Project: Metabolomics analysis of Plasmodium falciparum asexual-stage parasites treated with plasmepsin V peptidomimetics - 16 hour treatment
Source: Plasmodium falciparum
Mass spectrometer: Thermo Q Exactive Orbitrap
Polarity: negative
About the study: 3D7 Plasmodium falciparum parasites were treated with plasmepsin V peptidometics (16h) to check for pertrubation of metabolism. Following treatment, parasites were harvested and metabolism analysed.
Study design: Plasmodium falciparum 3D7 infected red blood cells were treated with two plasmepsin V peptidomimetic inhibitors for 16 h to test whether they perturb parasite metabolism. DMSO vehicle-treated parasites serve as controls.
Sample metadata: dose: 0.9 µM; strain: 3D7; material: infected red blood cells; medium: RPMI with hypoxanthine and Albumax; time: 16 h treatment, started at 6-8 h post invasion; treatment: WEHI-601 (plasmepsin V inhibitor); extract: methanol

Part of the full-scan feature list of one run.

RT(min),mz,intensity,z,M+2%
16.15,182.970,4.6e4,-,-
16.16,550.659,8.5e4,-,-
16.16,483.009,4.8e4,-,-
16.16,752.571,4.5e4,-,-
16.18,548.664,1.0e5,-,-
16.20,101.024,1.4e5,-,-
16.20,548.659,1.3e5,-,-
16.20,574.693,9.4e4,-,-
16.20,784.558,8.5e4,-,-
16.20,678.637,4.5e4,-,-
16.20,884.512,4.4e4,-,-
16.21,686.588,6.7e4,-,-
16.21,848.538,6.0e4,-,-
16.21,629.648,5.8e4,-,-
16.21,523.720,5.4e4,-,-
16.21,611.662,5.3e4,-,-
16.21,256.870,4.6e4,-,-
16.23,191.056,5.7e4,-,-
16.26,543.697,6.1e4,-,-
16.26,560.686,5.0e4,-,-
16.26,505.735,4.4e4,-,-
16.29,116.944,8.3e4,-,-
16.29,661.641,5.6e4,-,-
16.29,886.501,5.5e4,-,-
16.31,598.732,7.5e4,-,-
16.31,116.953,6.7e4,-,-
16.33,432.737,6.0e4,-,-
16.33,260.125,5.7e4,-,-
16.34,593.674,5.9e4,-,-
16.34,573.700,4.7e4,-,-
16.34,504.741,4.4e4,-,-
16.36,750.574,7.3e4,-,-
16.36,149.046,4.8e4,-,-
16.36,850.526,4.5e4,-,-
16.38,650.611,7.4e4,-,-
16.38,812.563,6.8e4,-,-
16.39,674.648,1.4e5,-,-
16.41,514.681,8.4e4,-,-
16.41,614.642,5.7e4,-,-
16.41,643.654,4.4e4,-,-
